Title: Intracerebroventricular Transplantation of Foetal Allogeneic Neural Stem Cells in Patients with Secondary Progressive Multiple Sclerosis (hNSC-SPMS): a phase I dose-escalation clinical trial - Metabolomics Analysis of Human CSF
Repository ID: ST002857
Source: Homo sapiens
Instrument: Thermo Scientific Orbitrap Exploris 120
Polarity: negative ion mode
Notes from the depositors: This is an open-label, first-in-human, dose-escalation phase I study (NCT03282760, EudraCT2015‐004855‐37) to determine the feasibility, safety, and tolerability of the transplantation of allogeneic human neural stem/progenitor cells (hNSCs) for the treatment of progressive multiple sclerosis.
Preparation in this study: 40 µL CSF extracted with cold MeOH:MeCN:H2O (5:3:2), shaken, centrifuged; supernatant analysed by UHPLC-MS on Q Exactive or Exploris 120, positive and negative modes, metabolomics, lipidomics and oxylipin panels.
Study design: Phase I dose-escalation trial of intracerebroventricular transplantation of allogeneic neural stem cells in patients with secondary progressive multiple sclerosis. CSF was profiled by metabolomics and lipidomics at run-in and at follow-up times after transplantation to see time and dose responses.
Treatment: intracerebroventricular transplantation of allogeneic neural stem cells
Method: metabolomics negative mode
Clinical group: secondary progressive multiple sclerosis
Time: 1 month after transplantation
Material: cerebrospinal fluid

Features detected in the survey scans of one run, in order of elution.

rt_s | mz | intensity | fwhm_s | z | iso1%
219 | 655.0679 | 1.2e5 | 2 | - | -
219 | 207.1058 | 1.2e5 | 3 | - | -
219 | 459.3691 | 1.1e5 | 2 | - | -
219 | 167.8367 | 1.0e5 | 2 | - | -
219 | 126.9647 | 6.8e5 | 38 | - | -
219 | 806.1349 | 5.6e5 | 2 | 1 | 58
219 | 159.9423 | 2.6e5 | 6 | - | -
219 | 509.1186 | 1.1e5 | 1 | - | -
219 | 171.1027 | 8.9e4 | 3 | - | -
219 | 227.2018 | 8.7e4 | 3 | - | -
219 | 966.2501 | 6.6e4 | 3 | - | -
219 | 307.1943 | 6.2e4 | 2 | - | -
219 | 123.9021 | 7.8e5 | 10 | - | -
219 | 951.2339 | 4.7e5 | 4 | 1 | 84
219 | 391.3150 | 4.1e5 | 3 | - | -
219 | 248.0799 | 3.2e5 | 24 | 2 | 41
219 | 222.1248 | 1.5e5 | 2 | - | -
219 | 281.2486 | 1.1e5 | 2 | - | -
219 | 404.3098 | 7.0e4 | 1 | - | -
219 | 944.2036 | 1.5e6 | 8 | - | -
219 | 861.0740 | 2.9e5 | 2 | 1 | 78
219 | 92.0216 | 2.8e5 | 2 | - | -
219 | 836.1322 | 1.2e5 | 2 | - | -
219 | 306.2011 | 1.2e5 | 2 | - | -
219 | 535.4135 | 1.1e5 | 3 | - | -
219 | 107.9233 | 9.4e4 | 2 | - | -
219 | 311.0993 | 8.1e4 | 2 | - | -
219 | 241.2173 | 7.6e4 | 2 | - | -
220 | 803.1048 | 4.4e5 | 2 | 1 | 80
220 | 731.0663 | 3.3e5 | 2 | 1 | 41
220 | 253.2172 | 1.3e5 | 3 | - | -
220 | 284.2675 | 1.0e5 | 2 | - | -
220 | 377.2903 | 1.0e5 | 3 | - | -
220 | 786.1092 | 7.9e4 | 2 | - | -
220 | 371.1206 | 6.7e4 | 2 | - | -
220 | 732.1181 | 2.9e5 | 2 | - | -
220 | 734.1145 | 1.1e5 | 1 | - | -
220 | 846.6179 | 8.9e4 | 4 | - | -
220 | 857.0927 | 3.7e5 | 2 | - | -
220 | 859.0906 | 3.6e5 | 1 | 1 | 63
220 | 240.0809 | 1.1e5 | 3 | - | -
220 | 519.1038 | 1.0e5 | 1 | - | -
221 | 761.1496 | 7.7e5 | 2 | 1 | 52
221 | 78.9189 | 4.6e5 | 62 | - | -
221 | 821.1159 | 4.2e5 | 2 | - | -
221 | 717.1051 | 2.0e5 | 2 | - | -
221 | 902.5216 | 1.8e5 | 3 | - | -
221 | 875.4932 | 1.8e5 | 3 | - | -
221 | 824.1454 | 9.2e5 | 2 | 1 | 70
221 | 946.2015 | 4.1e5 | 7 | - | -
221 | 822.1170 | 3.9e5 | 2 | 1 | 69
221 | 858.0933 | 3.8e5 | 2 | - | -
221 | 731.1210 | 3.3e5 | 2 | - | -
221 | 599.0604 | 3.1e5 | 2 | - | -
221 | 581.0498 | 3.0e5 | 1 | - | -
221 | 753.1031 | 2.9e5 | 1 | - | -
221 | 392.3093 | 2.2e5 | 3 | - | -
221 | 733.1184 | 2.2e5 | 3 | - | -
221 | 842.5913 | 1.8e5 | 3 | - | -
221 | 443.2422 | 1.2e5 | 9 | - | -
221 | 521.0827 | 3.7e5 | 4 | - | -
221 | 954.2324 | 2.2e5 | 7 | 1 | 55
221 | 201.9574 | 1.9e5 | 5 | - | -
221 | 256.2363 | 1.5e5 | 4 | - | -
221 | 596.1744 | 6.1e5 | 3 | - | -
221 | 467.2866 | 6.0e5 | 2 | - | -
221 | 226.0286 | 4.7e5 | 4 | - | -
221 | 576.1614 | 3.8e5 | 3 | - | -
221 | 801.1975 | 3.6e5 | 3 | - | -
221 | 582.1587 | 3.4e5 | 4 | - | -
221 | 93.0013 | 2.7e5 | 4 | - | -
221 | 92.0253 | 2.6e5 | 2 | - | -
221 | 819.5966 | 2.2e5 | 2 | - | -
221 | 446.0846 | 1.7e5 | 2 | - | -
221 | 371.1383 | 1.2e5 | 4 | - | -
222 | 465.1100 | 3.0e5 | 4 | - | -
222 | 194.9059 | 2.3e5 | 4 | - | -
222 | 277.0513 | 2.2e5 | 3 | - | -
222 | 781.0937 | 1.9e5 | 3 | - | -
222 | 112.9550 | 1.6e5 | 6 | - | -
222 | 298.0463 | 1.3e6 | 4 | - | -
222 | 92.0216 | 5.5e5 | 3 | - | -
222 | 275.0543 | 4.9e5 | 3 | - | -
222 | 321.0628 | 3.1e5 | 3 | - | -
222 | 93.0200 | 2.8e5 | 3 | - | -
222 | 721.1468 | 1.6e5 | 3 | - | -
222 | 137.8919 | 1.5e5 | 3 | - | -
222 | 595.1733 | 1.4e6 | 3 | - | -
222 | 136.8917 | 1.3e6 | 3 | - | -
222 | 74.9908 | 6.6e5 | 3 | - | -
222 | 156.9447 | 6.4e5 | 10 | - | -
222 | 241.0391 | 6.1e5 | 3 | - | -
222 | 226.0615 | 4.7e5 | 3 | - | -
222 | 317.0724 | 4.4e5 | 3 | - | -
222 | 211.0465 | 4.3e5 | 2 | - | -
222 | 169.0345 | 2.2e5 | 3 | - | -
222 | 285.0653 | 2.0e5 | 2 | - | -
222 | 597.1718 | 1.8e5 | 3 | - | -
222 | 93.0189 | 5.0e5 | 2 | - | -
222 | 135.8948 | 4.6e5 | 3 | - | -
222 | 299.0264 | 4.5e5 | 2 | - | -
222 | 65.0145 | 4.2e5 | 22 | - | -
222 | 227.0219 | 3.0e5 | 2 | - | -
222 | 419.1514 | 2.8e5 | 2 | - | -
222 | 389.0765 | 2.8e5 | 2 | - | -
222 | 300.0435 | 2.7e5 | 2 | - | -
222 | 953.1224 | 2.4e5 | 5 | - | -
222 | 374.0445 | 1.9e5 | 6 | - | -
222 | 173.0251 | 1.5e5 | 3 | - | -
223 | 243.0533 | 8.5e5 | 3 | - | -
223 | 299.0988 | 7.3e5 | 4 | - | -
223 | 800.1965 | 5.1e5 | 3 | - | -
223 | 315.0578 | 4.1e5 | 6 | - | -
223 | 802.1959 | 2.6e5 | 4 | - | -
223 | 99.9257 | 6.8e5 | 6 | - | -
223 | 388.0963 | 5.5e5 | 3 | - | -
223 | 389.0941 | 4.2e5 | 4 | - | -
223 | 365.1640 | 4.0e5 | 3 | - | -
223 | 74.9900 | 3.0e5 | 4 | - | -
223 | 120.0316 | 2.9e5 | 71 | - | -
223 | 522.0832 | 1.6e5 | 5 | - | -
223 | 600.0956 | 7.6e5 | 2 | 1 | 37
223 | 745.1176 | 3.6e5 | 4 | 1 | 59
223 | 656.1233 | 3.2e5 | 2 | 1 | 60
223 | 846.2041 | 2.6e5 | 5 | - | -
223 | 525.0596 | 2.0e5 | 2 | - | -
224 | 748.1481 | 1.4e6 | 2 | 1 | 49
224 | 523.0621 | 4.3e5 | 2 | - | -
224 | 299.0809 | 3.1e5 | 5 | - | -
224 | 879.0855 | 8.8e5 | 2 | - | -
224 | 880.0858 | 8.6e5 | 1 | 1 | 71
224 | 655.1227 | 5.7e5 | 3 | - | -
224 | 825.1461 | 4.1e5 | 2 | 1 | 62
224 | 857.0928 | 3.7e5 | 2 | 1 | 64
224 | 655.0692 | 1.7e5 | 3 | - | -
224 | 300.0435 | 1.4e5 | 3 | - | -
224 | 236.0964 | 1.3e5 | 2 | - | -
224 | 285.0652 | 1.2e5 | 4 | - | -
224 | 761.1498 | 5.9e5 | 2 | 1 | 70
224 | 824.1451 | 4.6e5 | 2 | - | -
224 | 860.0907 | 1.7e5 | 2 | - | -
224 | 240.0810 | 1.6e5 | 4 | - | -
224 | 371.1384 | 1.0e5 | 3 | - | -
225 | 82.9541 | 2.6e5 | 5 | - | -
225 | 731.1208 | 1.8e5 | 4 | - | -
225 | 240.0771 | 1.8e5 | 3 | - | -
225 | 509.0645 | 1.6e5 | 3 | - | -
225 | 653.0889 | 1.4e5 | 2 | - | -
225 | 732.0671 | 1.1e5 | 3 | - | -
225 | 343.1709 | 1.0e5 | 2 | - | -
225 | 373.0451 | 6.9e5 | 6 | - | -
225 | 377.2988 | 2.5e5 | 3 | - | -
225 | 392.3094 | 2.0e5 | 4 | - | -
225 | 729.1778 | 1.7e5 | 3 | 1 | 64
225 | 809.1933 | 1.4e5 | 2 | - | -
225 | 116.9725 | 9.0e4 | 2 | - | -
225 | 211.0464 | 8.0e4 | 2 | - | -
225 | 507.1215 | 1.1e6 | 5 | 1 | 31
225 | 88.0040 | 1.1e6 | 2 | - | -
225 | 821.1168 | 6.8e5 | 2 | 1 | 61
225 | 285.0832 | 3.6e5 | 5 | - | -
225 | 425.1853 | 3.2e5 | 4 | - | -
225 | 670.1210 | 1.9e5 | 3 | - | -
225 | 225.0077 | 1.9e5 | 3 | - | -
225 | 403.3248 | 1.6e5 | 4 | - | -
225 | 611.3832 | 1.6e5 | 4 | - | -
225 | 687.5780 | 1.5e5 | 3 | - | -
225 | 403.3065 | 5.6e5 | 5 | 1 | 23
225 | 893.1560 | 5.3e5 | 3 | 1 | 80
225 | 87.0088 | 4.7e5 | 9 | - | -
225 | 803.1067 | 4.1e5 | 3 | - | -
225 | 804.1072 | 3.6e5 | 3 | 1 | 73
225 | 377.2904 | 3.3e5 | 4 | - | -
225 | 581.1404 | 3.3e5 | 4 | 1 | 52
225 | 449.2944 | 2.6e5 | 4 | - | -
225 | 103.0037 | 2.5e5 | 3 | - | -
225 | 646.1306 | 2.4e5 | 3 | - | -
225 | 207.1058 | 1.9e5 | 3 | - | -
225 | 534.3547 | 1.3e5 | 2 | - | -
225 | 579.3578 | 1.3e5 | 3 | - | -
225 | 861.2382 | 1.2e5 | 1 | - | -
225 | 411.1697 | 1.1e5 | 3 | - | -
225 | 375.0423 | 1.1e5 | 2 | - | -
225 | 794.5278 | 1.0e5 | 2 | - | -
226 | 128.0353 | 9.3e5 | 1 | - | -
226 | 417.3405 | 4.4e5 | 4 | 1 | 33
226 | 593.3731 | 3.6e5 | 3 | 1 | 33
226 | 446.0843 | 2.4e5 | 6 | - | -
226 | 166.9937 | 2.3e5 | 12 | - | -
226 | 160.9375 | 1.9e5 | 1 | - | -
226 | 701.5941 | 1.8e5 | 2 | 1 | 53
226 | 648.1280 | 1.6e5 | 2 | - | -
226 | 519.1039 | 1.5e5 | 4 | - | -
226 | 163.0400 | 1.5e5 | 2 | - | -
226 | 159.0663 | 1.4e5 | 5 | - | -
226 | 859.2223 | 1.3e5 | 2 | - | -
226 | 117.0557 | 1.3e5 | 4 | - | -
226 | 167.0452 | 1.2e5 | 2 | - | -
226 | 750.5440 | 1.1e5 | 2 | - | -
226 | 269.2487 | 9.4e4 | 3 | - | -
